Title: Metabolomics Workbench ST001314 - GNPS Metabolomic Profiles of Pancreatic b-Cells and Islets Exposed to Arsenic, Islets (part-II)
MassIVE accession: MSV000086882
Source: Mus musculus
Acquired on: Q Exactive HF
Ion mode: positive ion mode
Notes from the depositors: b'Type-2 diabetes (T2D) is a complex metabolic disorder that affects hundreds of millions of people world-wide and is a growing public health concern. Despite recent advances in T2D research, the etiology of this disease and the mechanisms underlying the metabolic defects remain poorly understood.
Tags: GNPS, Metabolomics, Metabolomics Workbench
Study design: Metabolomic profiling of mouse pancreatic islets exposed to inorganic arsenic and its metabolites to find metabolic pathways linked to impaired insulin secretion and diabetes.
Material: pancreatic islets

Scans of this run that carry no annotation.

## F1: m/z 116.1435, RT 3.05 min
strong (>30%): 84.960
medium (5-30%): 102.970 116.143

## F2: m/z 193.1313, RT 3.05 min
strong (>30%): 116.976 132.972 135.044 150.981 160.965 164.980 178.972
medium (5-30%): 58.065 72.937 84.960 90.948 100.991 103.939 105.958 118.942 123.968 134.984 136.953 143.131 146.967 146.995 147.965 148.965 159.013 165.006 165.976 174.991 183.018

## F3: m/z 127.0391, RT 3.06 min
strong (>30%): 113.019
medium (5-30%): 95.008 99.003 109.027
weak (<5%): 111.022

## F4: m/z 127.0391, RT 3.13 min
strong (>30%): 113.019
medium (5-30%): 95.008 99.003 111.022
weak (<5%): 109.027

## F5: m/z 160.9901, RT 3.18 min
strong (>30%): 96.938 132.955 146.993 159.014
medium (5-30%): 80.945 82.941 84.959 88.021 92.950 98.959 103.939 114.948 115.014 116.053 116.965 118.964 121.950 129.031 130.981 131.953 132.981 133.065 144.977 144.998 146.973 147.022 150.980 156.998

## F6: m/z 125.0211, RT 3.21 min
strong (>30%): 88.952 111.023
medium (5-30%): 78.997 93.013 97.008 106.964
weak (<5%): 97.029 97.077

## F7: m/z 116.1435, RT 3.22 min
strong (>30%): 84.960
medium (5-30%): 102.970 116.143

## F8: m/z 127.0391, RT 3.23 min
strong (>30%): 113.019 127.035
medium (5-30%): 95.008 99.003
weak (<5%): 111.022

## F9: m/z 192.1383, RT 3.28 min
strong (>30%): 145.966 163.977 177.956 192.138
medium (5-30%): 51.940 67.935 72.937 83.930 84.960 90.948 101.940 102.948 116.977 119.951 127.956 132.959 132.970 133.065 144.959 146.969 148.966 150.977 159.946 160.966 164.980 165.008 178.977 181.988

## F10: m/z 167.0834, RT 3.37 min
strong (>30%): 84.960 121.084
medium (5-30%): 102.970 116.986 120.081

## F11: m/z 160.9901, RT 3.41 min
strong (>30%): 132.956 146.993 159.013
medium (5-30%): 80.945 84.959 88.021 92.950 96.938 98.959 103.939 114.948 115.014 116.052 116.965 118.961 127.034 129.032 130.981 131.953 132.981 133.064 144.997 146.973 147.024 150.979
weak (<5%): 129.051 147.958 159.043

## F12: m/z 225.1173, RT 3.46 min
strong (>30%): 179.112 225.116
medium (5-30%): 84.960 134.090 161.102 162.085 210.951
weak (<5%): 136.070 180.115 194.963

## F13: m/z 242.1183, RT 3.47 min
strong (>30%): 183.912 201.922 227.938
medium (5-30%): 55.935 84.960 141.107 179.086 184.914 185.927 196.920 197.099 200.918 202.925 203.938 209.927 210.945 213.924 214.930 219.932 225.092 229.917
weak (<5%): 182.908 207.083 216.913 218.096 218.929

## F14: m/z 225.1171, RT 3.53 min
strong (>30%): 179.111 225.116
medium (5-30%): 134.091 136.070 161.103 162.085 194.962 210.952
weak (<5%): 84.960

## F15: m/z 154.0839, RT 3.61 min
strong (>30%): 84.960 113.019 141.013
medium (5-30%): 71.952 72.937 85.963 86.954 90.903 90.948 99.003 102.970 103.974 104.963 106.943 108.959 123.003 140.940
weak (<5%): 86.964 95.008 122.930 154.087

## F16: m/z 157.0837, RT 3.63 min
strong (>30%): 88.953 157.081
medium (5-30%): 74.931 84.960 92.901 92.950 97.065 102.971 106.963 111.081 112.966 114.971 115.970 120.980 124.974 128.987 129.986 139.076 142.938 143.001 144.001
weak (<5%): 124.927 138.990 155.003

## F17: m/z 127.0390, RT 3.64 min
strong (>30%): 113.019
medium (5-30%): 95.008 99.003

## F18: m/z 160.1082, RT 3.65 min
strong (>30%): 100.076
medium (5-30%): 96.937 98.959 114.948 116.965 117.966 130.981 131.982 132.956 132.978 145.998 146.973 146.995
weak (<5%): 80.945 92.949 114.964 115.014 129.031

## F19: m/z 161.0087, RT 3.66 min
strong (>30%): 132.956 146.994 159.013 161.010
medium (5-30%): 80.945 82.942 84.960 88.022 92.950 96.938 98.959 101.079 103.939 114.948 115.015 116.966 118.964 119.951 121.950 127.034 129.031 130.982 131.953 132.981 133.065 144.998 146.973 147.023

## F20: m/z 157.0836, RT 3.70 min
strong (>30%): 88.953
medium (5-30%): 84.960 92.900 92.950 102.970 106.963 112.966 114.971 115.970 120.980 124.927 124.974 128.987 129.986 142.938 143.001 144.002 155.003
weak (<5%): 78.950 97.065 110.959

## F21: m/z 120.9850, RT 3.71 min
strong (>30%): 63.436 75.207 79.054 95.050 105.034

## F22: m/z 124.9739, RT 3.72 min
strong (>30%): 88.952 111.023
medium (5-30%): 78.997 93.012 97.008
weak (<5%): 79.054 106.962

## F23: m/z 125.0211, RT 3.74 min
strong (>30%): 88.953 111.023
medium (5-30%): 93.013 97.007
weak (<5%): 92.949 97.064

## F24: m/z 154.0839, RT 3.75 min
strong (>30%): 84.960 113.019 141.013
medium (5-30%): 71.952 72.937 85.963 86.954 90.903 90.948 95.008 99.003 102.970 104.963 106.943 108.959 111.044 122.929 123.003 140.940 154.085
weak (<5%): 86.965 102.948 103.974 109.065 111.024 122.974

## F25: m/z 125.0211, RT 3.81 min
strong (>30%): 111.023
medium (5-30%): 78.998 88.952 93.013 97.007

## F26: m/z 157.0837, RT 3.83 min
strong (>30%): 88.952
medium (5-30%): 84.960 92.900 92.950 102.970 106.963 112.966 114.971 115.970 124.973 128.986 129.986 142.937 143.000 144.000 157.086
weak (<5%): 74.931 120.980 130.982 138.989 155.002

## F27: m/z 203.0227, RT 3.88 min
strong (>30%): 189.001
medium (5-30%): 170.990 173.004 174.988 185.007
weak (<5%): 84.960 158.989 161.011

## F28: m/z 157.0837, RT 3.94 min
strong (>30%): 88.953
medium (5-30%): 74.931 84.960 92.901 92.950 102.970 106.963 112.966 114.971 124.974 128.986 129.986 142.937 143.001 144.002
weak (<5%): 78.949 97.065 115.971 120.981 124.927 139.076 155.002

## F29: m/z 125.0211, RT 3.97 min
strong (>30%): 111.023
medium (5-30%): 88.952 93.013 97.008 108.045
weak (<5%): 97.065 106.963

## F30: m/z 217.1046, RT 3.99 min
strong (>30%): 217.104
medium (5-30%): 185.008 189.001 203.017
weak (<5%): 84.959 104.963 141.023 144.996 154.995 173.007 183.913 186.969 187.018 188.923 199.024 202.964

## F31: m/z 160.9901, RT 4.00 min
strong (>30%): 96.938 132.957 146.993 159.014
medium (5-30%): 80.945 84.959 88.021 92.950 98.959 103.939 114.948 115.014 116.053 116.965 118.961 119.031 119.086 127.035 128.965 129.031 130.981 131.952 132.981 133.065 144.977 144.998 146.973 147.023

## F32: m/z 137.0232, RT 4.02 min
strong (>30%): 74.096 84.960 88.952
medium (5-30%): 102.970 106.962 111.023 114.089 120.980
weak (<5%): 96.078

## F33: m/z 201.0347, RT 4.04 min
strong (>30%): 108.959 144.014 144.997 154.965 159.013 187.019
medium (5-30%): 84.960 86.097 106.943 114.056 116.967 130.983 132.903 136.931 136.955 154.940 156.998 172.951 172.980 182.903 186.967 190.958
weak (<5%): 93.937 169.011 170.971 176.981

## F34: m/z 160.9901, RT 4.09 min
strong (>30%): 96.937 132.956 146.993 159.014
medium (5-30%): 80.945 84.960 88.021 92.950 98.959 102.948 103.939 114.948 115.015 116.052 116.965 118.965 119.032 121.950 127.034 129.031 130.981 131.952 132.977 133.065 144.976 144.998 146.973 147.023

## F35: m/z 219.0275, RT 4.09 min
strong (>30%): 205.011
medium (5-30%): 84.960 172.948 175.002 186.994 187.035 190.957 190.996 206.981 219.025
weak (<5%): 154.937 203.143

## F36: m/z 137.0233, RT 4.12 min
strong (>30%): 74.096 84.960 88.953
medium (5-30%): 102.970 106.963 111.024 114.088 120.981

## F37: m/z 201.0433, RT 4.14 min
strong (>30%): 144.997 154.965 159.013 187.021
medium (5-30%): 84.960 106.943 108.959 114.054 116.966 130.982 132.903 136.954 144.014 154.940 156.997 169.014 172.950 182.903 186.969 188.022 190.961
weak (<5%): 124.971

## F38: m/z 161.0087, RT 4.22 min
strong (>30%): 96.938 115.015 132.957 146.994 159.014 161.010
medium (5-30%): 80.945 84.960 88.022 92.950 98.959 103.940 111.045 114.948 116.965 118.964 121.950 127.034 129.031 130.982 131.953 132.980 133.026 133.065 144.998 146.973 147.022 156.999

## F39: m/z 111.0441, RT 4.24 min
strong (>30%): 111.044
medium (5-30%): 55.054 68.050 70.065 83.049 83.060 83.085 84.080 90.049 92.949 93.070 94.030 94.065 97.008

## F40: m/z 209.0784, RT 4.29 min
strong (>30%): 84.960 163.002 209.078
medium (5-30%): 98.986 102.970 144.993 145.966 149.012 163.977 177.009 181.010
weak (<5%): 90.946 105.935 116.998 120.981 148.976 149.961 177.965 192.101

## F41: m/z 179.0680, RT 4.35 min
strong (>30%): 90.948 104.963 136.953 150.968 179.064
medium (5-30%): 56.942 72.937 74.953 84.960 88.968 102.970 103.939 108.958 116.975 118.943 119.018 121.950 122.973 132.958 132.998 146.994 147.020 147.966 151.010 159.013 160.963 164.948 165.006

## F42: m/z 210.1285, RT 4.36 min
strong (>30%): 150.085 192.095 193.101
medium (5-30%): 148.106 149.079 151.091 191.089
weak (<5%): 122.090 163.117 164.123

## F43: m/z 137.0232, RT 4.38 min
strong (>30%): 74.096 84.960 88.953
medium (5-30%): 102.970 106.963 111.023 114.089 120.982 125.039

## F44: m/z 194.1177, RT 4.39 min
strong (>30%): 152.094
medium (5-30%): 84.960 123.096 124.100 150.085 150.115 151.091
weak (<5%): 148.105 175.088

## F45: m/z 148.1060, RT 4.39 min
strong (>30%): 148.106
medium (5-30%): 84.960 121.083
weak (<5%): 102.969 106.992 111.024 120.088

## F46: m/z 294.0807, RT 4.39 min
strong (>30%): 265.079 266.086 284.096
medium (5-30%): 56.965 84.960 178.048 179.054 219.074 220.081 248.076 283.090 294.080
weak (<5%): 196.058 197.064 247.069 267.089

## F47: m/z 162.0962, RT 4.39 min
strong (>30%): 88.968 104.963 132.958 136.106 137.112
medium (5-30%): 55.934 56.942 72.937 74.953 86.953 88.932 90.948 99.935 100.932 102.947 105.935 118.942 122.090 122.974 123.096 133.084 134.090 135.097 145.084 146.089 147.096 150.968
weak (<5%): 119.019

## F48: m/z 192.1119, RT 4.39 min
strong (>30%): 150.085
medium (5-30%): 122.090 148.106 151.091

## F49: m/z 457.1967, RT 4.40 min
strong (>30%): 265.079 266.085 267.091 284.096
medium (5-30%): 56.965 178.048 179.054 196.059 197.065 219.074 220.081 221.088 247.069 248.075 264.072 283.090 285.103 321.092 322.099 411.166 412.173 438.156 439.162 440.165 455.182
weak (<5%): 320.085

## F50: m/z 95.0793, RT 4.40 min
strong (>30%): 95.079
medium (5-30%): 67.054
weak (<5%): 55.054 68.057

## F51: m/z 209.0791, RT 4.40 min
strong (>30%): 149.079 150.085 191.089 192.095
medium (5-30%): 147.099 148.106 151.091 163.117 193.102
weak (<5%): 122.090
